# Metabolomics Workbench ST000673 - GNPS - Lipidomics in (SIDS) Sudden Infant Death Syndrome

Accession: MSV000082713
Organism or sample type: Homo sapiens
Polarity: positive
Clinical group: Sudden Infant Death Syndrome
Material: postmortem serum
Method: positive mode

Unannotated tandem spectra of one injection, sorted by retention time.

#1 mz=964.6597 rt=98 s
- 518.3214 / 100
- 496.3398 / 13
- 459.2462 / 6

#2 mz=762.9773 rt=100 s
- 762.9773 / 100
- 616.1776 / 11
- 515.3156 / 6
- 104.1082 / 3
- 515.8184 / 2
- 478.3318 / 2
- 496.3446 / 1
- 518.3302 / 1
- 485.7740 / 1
- 534.2902 / 1
- 760.5450 / 1
- 184.0728 / 1

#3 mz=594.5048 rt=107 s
- 559.4668 / 100
- 535.2783 / 57
- 541.4585 / 25
- 184.0732 / 22
- 576.4688 / 22
- 577.4731 / 15
- 558.4587 / 14
- 447.3786 / 9
- 523.4543 / 9
- 277.2175 / 7
- 462.3676 / 6
- 534.3478 / 5
- 146.9765 / 5
- 104.1071 / 5
- 279.2279 / 4
- 461.3557 / 4
- 463.3742 / 4
- 370.1909 / 4
- 95.0869 / 4
- 540.4206 / 3
- 534.2954 / 3
- 280.2328 / 3
- 431.1925 / 3
- 389.3031 / 3
- 397.3437 / 3
- 435.3525 / 3
- 431.3326 / 3
- 465.3948 / 3

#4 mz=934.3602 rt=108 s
- 934.3671 / 100
- 654.1263 / 32
- 610.1398 / 4
- 522.3561 / 4
- 672.1336 / 3
- 544.3228 / 1

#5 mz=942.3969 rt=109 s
- 942.3925 / 100
- 638.1578 / 40
- 544.3364 / 26
- 426.3600 / 10
- 518.3207 / 9
- 594.1686 / 6
- 656.1677 / 4
- 521.1439 / 2
- 661.1494 / 2
- 662.1447 / 2
- 617.1755 / 2
- 882.6015 / 2
- 532.3227 / 1
- 496.3321 / 1
- 802.0106 / 1
- 498.1523 / 1
- 546.3442 / 1
- 485.2718 / 1
- 133.0887 / 1
- 897.4485 / 1

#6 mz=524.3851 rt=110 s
- 184.0735 / 100
- 506.3531 / 78
- 185.0763 / 47
- 186.0790 / 31
- 104.1078 / 25
- 105.1109 / 11
- 125.0005 / 7
- 86.0976 / 5
- 341.2958 / 5
- 447.2822 / 5

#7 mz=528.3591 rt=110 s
- 528.3640 / 100
- 469.2897 / 30
- 487.2007 / 11
- 511.3276 / 5
- 104.1071 / 3
- 425.2646 / 3
- 487.3060 / 3
- 339.2877 / 3
- 161.0188 / 2
- 329.2068 / 1
- 526.6752 / 1
- 498.7877 / 1
- 219.0536 / 1
- 504.3479 / 1
- 478.3315 / 1
- 86.0973 / 1
- 353.1378 / 1
- 131.0083 / 1
- 443.3155 / 1
- 345.2972 / 1

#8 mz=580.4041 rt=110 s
- 522.3566 / 100
- 580.4064 / 19
- 184.0738 / 11
- 504.3458 / 6
- 104.1078 / 3

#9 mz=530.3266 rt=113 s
- 513.3412 / 100
- 427.2698 / 14
- 257.1755 / 8
- 171.1017 / 6
- 239.1654 / 3
- 409.2597 / 3

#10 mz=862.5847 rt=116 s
- 862.5876 / 100
- 827.5455 / 70
- 532.3381 / 25
- 741.4802 / 11
- 769.5069 / 10
- 513.3440 / 8
- 571.3807 / 7
- 315.2159 / 6
- 845.5602 / 4
- 343.2482 / 4
- 427.2688 / 3
- 845.3481 / 3
- 485.3180 / 3
- 599.4138 / 2
- 257.1751 / 2
- 683.4227 / 2

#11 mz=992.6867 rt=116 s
- 544.3372 / 100
- 992.6862 / 42
- 480.3448 / 7
- 518.3242 / 6
- 485.2653 / 6
- 543.3963 / 3

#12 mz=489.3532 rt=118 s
- 489.3589 / 100
- 433.1533 / 46
- 377.0921 / 32
- 321.0301 / 14
- 265.1782 / 8
- 247.1677 / 4
- 147.0208 / 4
- 237.1463 / 3
- 472.4055 / 2
- 471.4207 / 2
- 471.3478 / 2
- 472.2186 / 2
- 244.9982 / 2
- 472.3266 / 2
- 291.1890 / 2
- 223.0531 / 1
- 453.4111 / 1
- 335.1723 / 1
- 430.2910 / 1
- 241.0610 / 1
- 431.3121 / 1
- 147.1157 / 1

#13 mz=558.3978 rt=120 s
- 505.4223 / 100
- 523.4339 / 94
- 541.4448 / 49
- 558.3937 / 47
- 225.1861 / 33
- 261.2052 / 32
- 487.4136 / 25
- 281.2488 / 24
- 207.1747 / 14
- 317.2669 / 13
- 243.1942 / 12
- 263.2382 / 11
- 469.4018 / 10
- 189.1637 / 10
- 299.2517 / 6
- 197.1923 / 6
- 371.3010 / 6
- 245.2233 / 5
- 417.2989 / 5
- 532.3624 / 5
- 463.4139 / 4
- 147.1132 / 4
- 179.1840 / 4
- 279.2348 / 4
- 391.3980 / 4
- 421.4093 / 4
- 373.2452 / 3
- 163.1431 / 3

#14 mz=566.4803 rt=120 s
- 531.4382 / 100
- 549.4481 / 39
- 435.3465 / 17
- 513.4254 / 17
- 525.2379 / 13
- 421.3348 / 8
- 495.4219 / 8
- 279.2317 / 6
- 399.3206 / 6
- 417.3274 / 4
- 277.2164 / 4
- 467.3936 / 3
- 321.2737 / 3
- 95.0851 / 3
- 249.1852 / 2
- 385.3072 / 2
- 419.3429 / 2
- 319.2582 / 2
- 548.4448 / 2
- 401.3230 / 2
- 507.2521 / 2
- 419.3635 / 2
- 465.1748 / 2

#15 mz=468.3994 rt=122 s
- 415.3569 / 100
- 433.3674 / 82
- 451.3761 / 48
- 283.1778 / 44
- 391.3590 / 23
- 133.0846 / 12
- 397.3498 / 12
- 327.2940 / 12
- 405.3676 / 10
- 89.0606 / 7
- 405.3852 / 5
- 177.1121 / 4
- 379.3318 / 4
- 331.2727 / 4
- 414.3506 / 4
- 303.2656 / 4
- 450.3619 / 3
- 389.3436 / 3
- 263.2395 / 3
- 299.2831 / 3
- 189.1712 / 3
- 231.2049 / 3
- 450.2998 / 2
- 95.0845 / 2
- 281.2347 / 2
- 153.1282 / 2
- 265.1653 / 2
- 167.1456 / 2

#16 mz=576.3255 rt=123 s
- 576.3271 / 100
- 531.2732 / 40
- 119.0858 / 16
- 88.1135 / 14
- 263.1269 / 7
- 397.2019 / 6
- 133.0644 / 4
- 411.1793 / 3
- 307.1178 / 2
- 433.1537 / 1
- 235.1510 / 1

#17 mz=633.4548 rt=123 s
- 633.4493 / 100
- 616.1757 / 34
- 102.1293 / 7
- 531.2693 / 5
- 103.0885 / 4
- 571.1832 / 4
- 534.2881 / 3
- 498.1540 / 3
- 101.1094 / 2
- 615.1686 / 2
- 557.1573 / 2
- 119.0863 / 2
- 103.1327 / 1
- 263.1280 / 1
- 100.1141 / 1
- 533.3623 / 1
- 533.2672 / 1
- 557.1909 / 1
- 120.0905 / 1
- 615.4242 / 1
- 143.1568 / 1
- 555.1458 / 1
- 533.1991 / 1
- 573.4214 / 1
- 531.2909 / 1

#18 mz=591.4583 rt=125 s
- 591.4595 / 100
- 59.0632 / 12
- 339.2505 / 8
- 532.2809 / 7
- 573.4447 / 3
- 102.1289 / 2
- 119.0853 / 2
- 574.4590 / 2
- 556.4417 / 2
- 531.1781 / 1
- 531.2670 / 1
- 533.3515 / 1
- 60.0660 / 1
- 398.2050 / 1
- 533.3361 / 1
- 538.4333 / 1
- 103.1304 / 1
- 574.4719 / 1
- 555.4380 / 1
- 533.2362 / 1
- 533.3079 / 1
- 589.5528 / 1
- 474.2628 / 1
- 133.0650 / 1
- 459.3475 / 1

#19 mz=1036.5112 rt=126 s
- 531.2737 / 100
- 548.3004 / 46
- 1036.5072 / 36
- 397.2016 / 6
- 506.3602 / 5
- 411.1795 / 4
- 119.0853 / 3
- 263.1268 / 2

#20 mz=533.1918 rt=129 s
- 382.1844 / 100
- 533.1935 / 66
- 231.1747 / 27
- 474.2671 / 21
- 161.0960 / 12
- 175.1115 / 5
- 473.2632 / 4
- 119.0859 / 3

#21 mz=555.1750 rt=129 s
- 555.1748 / 100
- 404.1663 / 23

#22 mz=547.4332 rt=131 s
- 547.4291 / 100
- 488.2848 / 17
- 487.3071 / 11
- 529.4257 / 11
- 433.3329 / 5
- 342.3080 / 4
- 59.0631 / 4
- 146.9820 / 3
- 415.3223 / 3
- 493.4063 / 2
- 511.4082 / 2
- 397.3027 / 2
- 465.3140 / 2
- 530.3693 / 2
- 465.3295 / 1
- 530.2452 / 1
- 341.3048 / 1
- 379.3030 / 1
- 417.1568 / 1
- 397.3303 / 1
- 413.3349 / 1
- 443.3170 / 1
- 263.1368 / 1
- 545.6142 / 1
- 531.2584 / 1
- 530.2986 / 1
- 511.3401 / 1
- 279.2279 / 1

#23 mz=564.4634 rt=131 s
- 547.4365 / 100
- 529.4235 / 64
- 433.3321 / 32
- 415.3214 / 20
- 397.3123 / 20
- 511.4158 / 18
- 493.4022 / 11
- 283.1877 / 5
- 413.3410 / 4
- 547.2750 / 3
- 399.3277 / 3
- 379.2992 / 3
- 291.2329 / 3
- 284.1889 / 3
- 331.2632 / 3
- 383.3254 / 3
- 339.2490 / 2
- 305.2422 / 2
- 403.3573 / 2
- 231.1697 / 2
- 463.3043 / 2

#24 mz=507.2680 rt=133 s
- 283.1694 / 100
- 339.2321 / 63
- 434.1792 / 35
- 507.2673 / 26
- 490.2333 / 7

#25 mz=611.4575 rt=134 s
- 594.4765 / 100
- 576.4705 / 88
- 295.1953 / 81
- 551.4354 / 78
- 558.4585 / 37
- 404.3592 / 14
- 524.3738 / 12
- 279.2320 / 11
- 355.2130 / 9
- 280.2331 / 9
- 540.4462 / 7
- 184.0756 / 4
- 462.3686 / 4
- 391.3553 / 4
- 464.3432 / 4
- 402.3427 / 3
- 390.3515 / 3
- 403.3571 / 3
- 575.4503 / 3
- 313.2081 / 3
- 392.3575 / 3
- 420.3529 / 3
- 305.2391 / 2
- 278.2182 / 2
- 277.2120 / 2
- 577.4899 / 2
- 576.5222 / 2
- 522.4374 / 2

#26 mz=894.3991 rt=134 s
- 894.3986 / 100
- 638.1587 / 88
- 594.1677 / 11
- 656.1727 / 7
- 521.1347 / 4

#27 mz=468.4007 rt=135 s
- 415.3587 / 100
- 433.3675 / 96
- 451.3744 / 31
- 283.1744 / 19
- 405.3733 / 18
- 391.3567 / 17
- 397.3487 / 15
- 133.0921 / 5
- 263.2354 / 3
- 289.2557 / 3
- 389.3439 / 3
- 89.0609 / 3
- 303.2401 / 2
- 317.2868 / 2
- 245.2274 / 2
- 177.1118 / 2
- 265.2152 / 2
- 303.2694 / 2
- 307.2191 / 2
- 259.2415 / 2

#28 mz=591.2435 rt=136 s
- 591.2493 / 100
- 339.2517 / 41
- 59.0628 / 20
- 311.2180 / 19
- 574.4585 / 8
- 573.4507 / 8
- 532.2819 / 7
- 555.4355 / 6
- 559.3746 / 4
- 119.0862 / 4
- 337.2353 / 4
- 556.4462 / 3
- 487.3080 / 3
- 589.5654 / 3

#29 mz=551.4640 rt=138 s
- 534.2884 / 100
- 534.1965 / 30
- 119.0852 / 25
- 533.4668 / 22
- 383.1888 / 18
- 533.4430 / 16
- 237.1630 / 16
- 120.0907 / 14
- 310.1382 / 12
- 515.4457 / 10
- 238.1669 / 9
- 161.0949 / 8
- 382.1823 / 7
- 309.1249 / 6
- 491.3012 / 6
- 479.4236 / 6
- 133.0642 / 6
- 534.1754 / 6
- 414.2001 / 5
- 235.1486 / 5
- 100.1130 / 5
- 297.1356 / 5
- 231.1759 / 5
- 497.4348 / 5
- 491.3513 / 5
- 413.2017 / 4
- 279.1283 / 4
- 401.3399 / 4

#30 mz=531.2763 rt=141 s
- 531.2732 / 100
- 119.0857 / 43
- 133.0644 / 9
- 397.2021 / 8
- 411.1810 / 6
- 263.1279 / 6
- 307.1173 / 4
- 235.1494 / 4
- 495.3407 / 3
- 514.3440 / 2
- 243.1015 / 2
- 472.2929 / 2
- 279.1233 / 2
- 472.3170 / 1
- 117.0720 / 1
- 380.1964 / 1
- 261.1113 / 1
